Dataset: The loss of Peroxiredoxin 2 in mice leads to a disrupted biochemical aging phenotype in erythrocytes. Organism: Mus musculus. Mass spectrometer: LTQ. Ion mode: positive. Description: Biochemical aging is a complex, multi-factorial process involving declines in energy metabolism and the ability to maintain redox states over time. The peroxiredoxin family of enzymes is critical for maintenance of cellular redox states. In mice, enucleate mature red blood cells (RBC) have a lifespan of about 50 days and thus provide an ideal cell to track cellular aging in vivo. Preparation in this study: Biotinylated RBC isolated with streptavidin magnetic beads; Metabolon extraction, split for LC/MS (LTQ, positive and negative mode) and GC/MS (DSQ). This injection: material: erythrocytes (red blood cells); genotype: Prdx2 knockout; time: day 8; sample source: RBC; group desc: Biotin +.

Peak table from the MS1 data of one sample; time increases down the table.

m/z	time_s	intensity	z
328.2	238	1.1e4	-
394.4	238	7.6e4	-
190.1	238	7.2e4	-
222.0	238	6.2e4	-
471.0	238	5.9e4	1
218.0	238	5.2e4	-
227.1	238	4.8e4	-
154.2	238	1.6e4	-
518.8	238	1.1e4	-
335.2	239	1.7e4	-
518.5	239	1.7e4	-
336.4	239	1.3e4	-
510.1	239	1.2e4	-
280.0	240	3.3e4	-
247.1	240	1.5e4	-
329.9	240	2.8e4	-
333.0	240	1.9e4	-
336.2	240	1.1e4	-
445.8	240	1.1e4	-
164.1	241	6.0e4	-
230.1	241	3.4e4	-
520.2	241	2.1e4	1
533.8	241	1.9e4	1
332.1	241	1.5e4	-
334.1	241	1.1e4	-
525.0	241	1.2e4	-
526.2	241	1.1e4	-
533.3	241	1.9e4	1
540.2	241	1.4e4	-
410.5	242	4.1e4	-
475.7	242	2.2e4	1
495.9	242	1.0e4	-
319.3	243	1.4e4	-
476.4	243	1.2e4	-
312.4	243	1.0e4	-
410.0	244	3.0e4	-
805.2	244	1.1e4	-
254.1	244	3.1e4	-
268.1	245	2.0e4	-
453.3	245	1.2e4	-
321.3	245	1.1e4	-
561.7	245	1.1e4	-
577.4	246	3.8e4	-
568.8	246	1.3e4	-
141.2	246	2.1e4	-
578.0	246	1.6e4	1
478.2	246	1.4e4	-
584.4	246	1.4e4	-
275.1	246	1.4e4	-
453.9	247	2.6e4	-
599.3	247	2.5e4	-
591.0	247	1.1e4	1
805.7	247	1.1e4	-
356.2	248	4.2e4	1
408.6	248	1.6e4	-
271.1	248	1.6e4	-
606.5	248	1.2e4	-
251.1	248	2.2e4	-
287.0	248	2.0e4	-
412.4	248	1.6e4	-
270.0	249	2.9e4	-
286.1	249	1.8e4	-
238.1	249	1.4e4	-
414.3	249	1.4e4	-
292.1	249	1.3e4	-
393.2	249	1.1e4	-
394.4	249	8.4e4	-
317.2	249	1.3e4	-
423.2	249	1.2e4	1
368.2	249	1.1e4	-
411.0	250	4.8e4	-
409.3	250	1.7e4	-
363.1	250	1.4e4	-
413.0	250	1.2e4	-
621.3	250	1.1e4	-
284.1	250	1.4e4	-
343.0	250	1.1e4	-
440.0	251	1.3e4	-
282.1	251	1.1e4	-
218.1	251	5.8e4	-
255.0	251	4.2e4	-
226.1	251	2.6e4	-
605.4	251	2.5e4	1
303.1	251	1.8e4	-
406.3	251	1.3e4	-
403.3	251	1.2e4	-
435.1	251	1.1e4	-
407.2	251	1.9e4	-
405.1	251	1.7e4	-
318.0	251	1.3e4	-
387.4	251	1.2e4	-
306.1	251	1.2e4	-
611.1	251	1.1e4	-
194.3	252	8.0e4	-
253.2	252	2.2e4	-
316.2	252	1.5e4	-
319.0	252	1.1e4	-
315.2	252	3.0e4	-
393.1	252	2.3e4	-
127.2	253	7.6e4	-
